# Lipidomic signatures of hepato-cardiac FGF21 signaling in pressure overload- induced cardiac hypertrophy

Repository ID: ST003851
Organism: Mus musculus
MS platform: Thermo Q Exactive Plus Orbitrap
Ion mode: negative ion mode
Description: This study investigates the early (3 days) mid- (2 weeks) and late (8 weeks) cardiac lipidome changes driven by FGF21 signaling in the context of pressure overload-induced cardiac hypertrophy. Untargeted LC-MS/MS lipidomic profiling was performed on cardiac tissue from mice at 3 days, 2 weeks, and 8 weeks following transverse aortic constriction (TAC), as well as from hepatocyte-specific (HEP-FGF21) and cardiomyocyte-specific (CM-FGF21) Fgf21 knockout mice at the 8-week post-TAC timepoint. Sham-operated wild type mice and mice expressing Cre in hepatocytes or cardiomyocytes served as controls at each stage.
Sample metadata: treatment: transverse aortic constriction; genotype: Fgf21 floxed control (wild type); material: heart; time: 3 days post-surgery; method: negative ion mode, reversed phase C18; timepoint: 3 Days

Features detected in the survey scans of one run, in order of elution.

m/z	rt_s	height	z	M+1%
481.0131	539	7.6e4	-	-
344.9989	539	7.2e4	-	-
182.9864	539	7.1e4	-	-
838.5612	540	2.4e5	-	-
164.8943	540	1.2e5	-	-
284.9970	540	7.2e4	-	-
211.0181	540	6.9e4	-	-
348.9935	540	6.4e4	-	-
358.9957	541	7.9e4	-	-
413.0059	541	7.7e4	-	-
745.5359	541	7.7e4	-	-
824.5828	541	7.5e4	-	-
495.0090	541	7.4e4	-	-
789.5295	541	6.6e4	-	-
597.0555	541	6.4e4	-	-
918.5549	541	2.9e5	1	60
798.4406	541	2.7e5	-	-
162.8922	541	2.2e5	-	-
1458.0911	541	2.1e5	1	89
187.1060	541	7.5e4	-	-
847.4423	542	3.0e5	1	51
863.5664	542	2.9e5	1	50
846.4448	542	2.0e5	-	-
241.0102	542	1.6e5	-	-
192.9279	542	1.5e5	-	-
204.9396	542	1.5e5	-	-
160.8915	542	1.5e5	-	-
451.0390	542	1.1e5	-	-
593.0437	542	1.1e5	-	-
842.5929	542	9.9e4	-	-
866.5933	542	9.2e4	-	-
730.5317	542	9.0e4	-	-
497.0610	542	7.1e4	-	-
353.0051	542	6.9e4	-	-
467.0145	542	6.7e4	-	-
497.0249	543	9.3e4	-	-
741.5816	543	9.0e4	-	-
169.0858	543	7.5e4	-	-
445.0321	543	7.4e4	-	-
399.0272	543	6.9e4	-	-
